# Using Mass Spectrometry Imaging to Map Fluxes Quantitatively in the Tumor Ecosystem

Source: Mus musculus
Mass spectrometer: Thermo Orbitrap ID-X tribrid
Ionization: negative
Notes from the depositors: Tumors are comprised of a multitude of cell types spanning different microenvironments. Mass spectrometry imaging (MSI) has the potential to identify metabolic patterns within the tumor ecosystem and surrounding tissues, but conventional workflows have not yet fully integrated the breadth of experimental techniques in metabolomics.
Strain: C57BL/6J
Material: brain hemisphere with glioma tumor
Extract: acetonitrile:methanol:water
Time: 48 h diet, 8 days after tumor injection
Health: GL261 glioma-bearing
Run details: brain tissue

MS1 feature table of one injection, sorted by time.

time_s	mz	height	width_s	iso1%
393	174.029	5.2e3	12	-
393	116.071	4.9e3	11	-
393	105.936	4.8e3	16	-
393	357.106	3.4e3	12	-
393	174.015	2.2e3	10	-
395	349.089	1.4e4	12	-
395	112.985	1.3e4	25	-
395	71.014	9.6e3	7	-
395	729.188	8.1e3	9	-
395	142.051	5.4e3	14	-
395	74.991	4.7e3	7	-
395	173.355	4.6e3	12	-
395	122.985	4.2e3	16	-
395	121.029	3.8e3	25	-
395	80.965	3.3e3	9	-
395	84.045	2.5e3	14	-
395	143.108	2.1e3	89	-
395	435.084	2.0e3	9	-
396	532.151	2.3e4	14	34
396	112.051	2.1e4	16	-
396	168.043	1.3e4	12	-
396	156.946	8.5e3	9	-
396	131.035	7.0e3	14	-
396	228.064	4.5e3	16	-
396	95.962	4.4e3	12	-
396	113.035	3.9e3	14	-
396	93.019	3.8e3	30	-
396	174.730	3.8e3	12	-
396	70.030	3.1e3	12	-
396	171.139	2.3e3	27	-
396	143.035	1.8e3	42	-
396	242.080	1.6e3	12	-
396	95.025	1.6e3	32	-
398	196.023	1.9e4	14	-
398	174.034	1.7e4	14	-
398	102.055	1.5e4	9	-
398	161.046	1.5e4	18	-
398	77.970	6.8e3	20	-
398	273.966	5.3e3	18	-
398	174.025	5.1e3	12	-
398	173.985	4.6e3	12	-
398	174.095	4.0e3	18	-
398	234.923	2.8e3	34	-
398	387.046	2.3e3	12	-
400	273.038	2.2e4	11	12
400	174.054	3.2e3	11	-
400	343.090	3.0e3	7	-
402	74.025	2.7e4	7	-
402	177.040	2.0e4	9	-
402	329.059	9.7e3	11	-
402	287.050	3.6e3	11	-
403	766.111	1.8e4	11	24
403	95.980	1.7e4	28	-
403	166.054	1.3e4	34	-
403	96.977	1.1e4	27	-
403	99.009	7.7e3	5	-
403	154.012	7.3e3	14	-
403	104.043	6.8e3	16	-
403	346.055	6.2e3	11	-
403	83.025	6.1e3	24	-
403	254.698	5.8e3	13	-
403	87.009	5.3e3	14	-
403	166.029	3.3e3	11	-
403	93.009	1.9e3	22	-
405	382.550	1.7e4	11	29
405	75.962	1.1e4	20	-
405	154.947	9.2e3	9	-
405	300.049	8.4e3	22	-
405	304.044	3.4e3	5	-
405	115.040	3.2e3	23	-
405	498.076	3.2e3	7	-
405	217.083	2.7e3	7	-
405	113.024	2.3e3	15	-
405	144.975	2.2e3	21	-
405	369.068	1.9e3	7	-
405	191.019	1.8e3	7	-
405	94.001	1.6e3	22	-
407	194.906	1.6e4	5	-
407	112.985	1.4e4	30	-
407	207.051	1.2e4	18	-
407	116.046	1.1e4	5	-
407	163.023	8.7e3	13	-
407	495.042	5.8e3	7	-
407	73.029	5.8e3	9	-
407	219.051	4.7e3	11	-
407	305.996	4.4e3	7	-
407	248.984	3.9e3	7	-
407	382.101	3.9e3	9	-
407	189.040	3.4e3	13	-
407	80.975	3.4e3	13	-
407	78.967	3.2e3	26	-
407	212.963	3.0e3	7	-
407	111.020	3.0e3	15	-
407	144.028	2.8e3	9	-
407	135.030	2.7e3	13	-
407	326.961	2.4e3	7	-
407	397.115	2.1e3	9	-
407	230.022	1.8e3	13	-
407	165.040	1.8e3	13	-
407	233.030	1.4e3	9	-
409	538.086	1.1e4	7	13
409	278.000	7.8e3	7	-
409	235.954	7.0e3	11	-
409	83.025	6.5e3	20	-
409	401.007	6.0e3	9	-
409	118.918	5.8e3	15	-
409	388.014	5.6e3	9	-
409	99.926	4.6e3	13	-
409	140.012	4.0e3	9	-
409	152.996	3.7e3	9	-
409	647.064	3.5e3	7	-
409	205.035	3.5e3	15	-
409	130.087	3.5e3	9	-
409	100.933	2.8e3	9	-
409	478.985	2.7e3	7	-
409	195.906	2.6e3	7	-
409	341.072	2.5e3	9	-
409	451.087	2.3e3	7	-
409	229.083	2.2e3	9	-
409	188.056	1.8e3	15	-
409	294.179	1.6e3	19	-
409	267.072	1.5e3	7	-
409	175.061	1.5e3	9	-
409	110.025	1.5e3	43	-
411	172.958	1.3e4	16	-
411	174.956	1.3e4	24	-
411	126.905	1.1e4	20	-
411	211.001	9.3e3	9	-
411	274.105	9.2e3	9	-
411	236.030	8.3e3	9	-
411	175.025	6.6e3	18	-
411	100.986	5.6e3	18	-
411	444.069	5.2e3	6	-
411	173.009	5.0e3	13	-
411	98.025	5.0e3	22	-
411	93.019	3.9e3	22	-
411	440.154	3.0e3	7	-
411	233.078	2.9e3	9	-
411	203.067	2.8e3	9	-
411	214.041	2.6e3	7	-
411	166.014	2.6e3	7	-
411	96.960	1.8e3	20	-
411	122.025	1.7e3	27	-
412	75.009	2.0e4	7	-
412	168.991	1.9e4	7	-
412	154.947	1.8e4	7	-
412	131.082	6.6e3	9	-
412	251.004	4.9e3	7	-
412	307.115	4.1e3	11	-
412	328.981	3.4e3	9	-
412	232.925	3.3e3	11	-
412	235.046	3.0e3	11	-
412	270.968	2.9e3	9	-
412	247.081	2.3e3	11	-
412	130.023	2.3e3	9	-
412	154.062	2.0e3	17	-
412	246.968	1.7e3	9	-
412	90.010	1.7e3	22	-
412	155.947	1.6e3	15	-
412	147.049	1.6e3	20	-
412	119.035	1.5e3	11	-
414	145.014	1.8e4	7	-
414	428.027	1.1e4	11	-
414	253.050	4.4e3	9	-
414	130.087	3.1e3	9	-
414	132.976	1.7e3	11	-
416	89.024	2.6e4	15	-
416	85.029	6.7e3	22	-
416	429.058	5.4e3	9	-
416	133.009	4.1e3	13	-
416	580.047	3.0e3	7	-
416	258.038	2.9e3	11	-
416	558.041	2.2e3	13	-
416	72.993	1.7e3	7	-
416	135.045	1.5e3	20	-
418	154.996	1.0e4	9	-
418	67.342	4.5e3	7	-
418	196.070	2.7e3	9	-
418	303.012	2.1e3	7	-
420	628.057	1.3e4	7	19
420	193.035	1.2e4	9	-
420	156.946	9.5e3	20	-
420	232.939	8.4e3	11	-
420	96.977	8.1e3	7	-
420	92.022	4.4e3	11	-
420	278.528	4.2e3	7	-
420	100.986	4.1e3	7	-
420	239.034	3.7e3	9	-
420	99.020	3.2e3	43	-
420	144.975	2.8e3	19	-
420	133.021	2.6e3	11	-
420	306.980	2.4e3	13	-
420	259.022	2.0e3	9	-
420	188.971	1.5e3	7	-
420	135.021	1.4e3	11	-
422	67.342	2.0e4	9	-
422	257.114	4.3e3	7	-
422	105.936	4.0e3	33	-
422	87.009	4.0e3	9	-
422	67.454	3.0e3	9	-
422	174.946	2.8e3	13	-
422	273.038	2.5e3	7	-
422	111.020	2.5e3	9	-
422	105.044	1.5e3	26	-
422	93.035	1.5e3	19	-
424	67.342	1.8e4	8	-
424	145.012	1.2e4	8	-
424	606.045	7.3e3	7	-
424	243.028	6.1e3	9	-
424	230.991	4.8e3	6	-
424	175.044	4.1e3	8	-
424	118.918	4.1e3	19	-
424	101.023	3.9e3	9	-
424	234.914	3.5e3	8	-
424	161.009	3.3e3	11	-
424	118.051	1.8e3	17	-
425	445.018	2.0e4	9	-
425	239.115	1.3e4	9	10
425	158.925	8.6e3	6	-
425	613.142	8.1e3	11	-
425	173.016	7.1e3	9	-
425	98.974	4.5e3	6	-
427	194.944	2.5e4	8	-
427	292.917	1.1e4	8	-
427	176.933	7.8e3	8	-
427	122.907	6.7e3	8	-
427	194.941	3.3e3	9	-
427	140.917	3.0e3	9	-
427	105.019	2.0e3	13	-
427	510.859	1.8e3	11	-
427	159.965	1.6e3	9	-
429	512.824	1.6e4	8	5
429	390.901	1.4e4	9	-
429	610.802	8.6e3	9	-
429	414.846	5.8e3	15	-
429	531.922	5.5e3	9	-
429	196.951	4.7e3	9	-
429	555.867	3.8e3	11	-
429	433.944	3.5e3	11	-
429	488.878	2.7e3	9	-
429	198.917	2.7e3	15	-
429	78.966	1.8e3	9	-
429	672.942	1.8e3	11	-
429	653.845	1.7e3	13	-
429	370.911	1.6e3	11	-
431	524.001	2.3e4	9	18
431	426.009	1.1e4	8	-
431	531.916	4.0e3	11	-
431	219.978	3.9e3	9	-
431	335.966	3.5e3	11	-
431	294.928	3.2e3	11	-
431	78.964	2.9e3	11	-
431	290.968	2.6e3	9	-
431	78.963	2.0e3	9	-
431	78.962	1.7e3	21	-
431	665.022	1.6e3	9	-
431	178.940	1.4e3	8	-
433	334.880	2.0e4	17	-
433	156.946	1.3e4	13	-
433	346.056	1.2e4	9	12
433	134.047	9.7e3	52	-
433	621.978	7.2e3	9	-
433	130.998	6.9e3	9	-
433	197.895	6.0e3	21	-
433	118.951	4.0e3	17	-
433	78.962	2.4e3	11	-
433	96.974	1.6e3	8	-
435	322.045	2.3e4	9	7
435	174.956	1.7e4	13	-
435	326.989	5.0e3	17	-
435	420.023	4.5e3	9	-
435	272.934	3.0e3	17	-
435	178.884	2.3e3	17	-
435	196.891	2.2e3	17	-
437	333.059	2.5e4	11	11
437	163.024	1.5e4	9	-
437	230.991	9.2e3	11	-
437	71.014	5.9e3	7	-
437	412.883	4.7e3	17	-
437	565.956	1.9e3	8	-
437	377.922	1.8e3	19	-
437	254.937	1.8e3	9	-
437	357.947	1.6e3	19	-
437	534.808	1.4e3	13	-
439	236.903	2.5e4	21	-
439	134.016	2.4e4	7	13
439	179.052	5.3e3	7	-
439	238.977	3.2e3	7	-
439	194.900	3.2e3	21	-
439	356.861	2.6e3	19	-
439	259.971	2.1e3	30	-
439	394.846	2.0e3	21	-
439	272.948	1.8e3	9	-
439	297.955	1.5e3	15	-
441	115.002	2.6e4	9	-
441	174.041	2.4e4	13	-
441	275.022	2.2e4	7	9
441	71.014	1.9e4	7	-
441	101.024	1.3e4	15	-
441	314.880	8.5e3	19	-
441	316.954	6.9e3	7	-
441	274.025	6.8e3	7	-
441	308.992	5.3e3	7	-
441	132.030	4.6e3	7	-
441	314.906	4.4e3	23	-
441	198.918	4.3e3	13	-
441	72.993	4.0e3	9	-
441	156.936	3.9e3	9	-
441	274.872	3.9e3	11	-
441	74.991	3.0e3	26	-
441	203.067	3.0e3	9	-
441	296.870	2.0e3	11	-
441	362.996	2.0e3	7	-
441	107.934	1.6e3	21	-
441	398.956	1.5e3	11	-
441	297.956	1.4e3	25	-
442	161.045	2.4e4	11	6
442	194.906	1.8e4	9	-
442	135.029	1.7e4	6	-
442	320.067	1.5e4	9	-
442	299.015	1.1e4	15	-
442	112.985	1.1e4	15	-
442	87.009	1.0e4	13	-
442	95.980	9.6e3	13	14
442	216.928	9.0e3	30	-
442	75.009	8.6e3	17	-
442	201.038	8.1e3	11	-
442	173.494	8.1e3	27	-
442	278.981	8.0e3	9	-
442	314.966	7.4e3	9	-
442	125.024	5.8e3	13	-
442	239.077	5.5e3	11	-
442	225.061	5.4e3	11	-
442	367.106	5.2e3	7	-
442	92.022	4.7e3	19	-
442	223.046	4.6e3	15	-
442	357.000	4.0e3	7	-
442	300.979	3.8e3	7	-
442	435.119	3.4e3	7	-
442	141.019	3.3e3	11	-
442	129.019	3.1e3	21	-
442	313.969	2.7e3	9	-
442	175.946	2.5e3	11	-
442	113.024	2.4e3	11	-
442	285.019	2.3e3	7	-
442	351.074	2.2e3	7	-
442	336.888	2.1e3	15	-
442	392.942	2.1e3	7	-
442	399.041	2.1e3	7	-
442	97.029	2.1e3	15	-
442	396.992	2.0e3	11	-
442	342.057	1.9e3	13	-
442	154.996	1.7e3	13	-
442	146.993	1.7e3	9	-
442	232.939	1.6e3	13	-
442	255.913	1.4e3	19	-
444	234.914	1.8e4	23	-
444	236.988	1.0e4	13	-
444	359.119	9.4e3	9	14
444	361.007	4.9e3	9	-
444	172.958	4.9e3	9	-
444	189.051	4.6e3	6	-
444	99.926	4.6e3	7	-
444	261.038	4.2e3	9	-
444	560.141	4.0e3	17	-
444	124.007	3.3e3	23	-
444	92.025	2.9e3	9	-
444	99.009	2.7e3	15	-
444	387.118	2.6e3	9	-
444	283.030	2.5e3	11	-
444	80.975	2.5e3	31	-
444	241.031	1.9e3	9	-
444	245.028	1.9e3	11	-
444	308.057	1.7e3	28	-
444	235.913	1.5e3	21	-
444	236.910	1.5e3	13	-
444	374.846	1.4e3	11	-
446	149.009	9.4e3	8	-
446	166.054	8.5e3	17	-
446	146.046	7.6e3	13	-
446	104.043	6.3e3	9	-
446	83.025	5.4e3	13	-
446	98.025	4.1e3	9	-
446	560.135	2.2e3	13	-
446	320.997	1.8e3	11	-
446	235.991	1.7e3	15	-
446	340.971	1.5e3	11	-
448	154.947	8.5e3	13	-
448	88.988	4.9e3	11	-
448	118.918	4.3e3	11	-
448	74.025	3.2e3	17	-
448	161.009	2.6e3	31	-
448	263.039	1.9e3	13	-
448	119.035	1.6e3	15	-
448	355.010	1.5e3	15	-
450	174.956	2.5e4	15	-
450	149.009	1.8e4	8	-
450	207.015	1.7e4	23	9
450	252.924	1.3e4	23	-
450	253.057	1.3e4	11	-
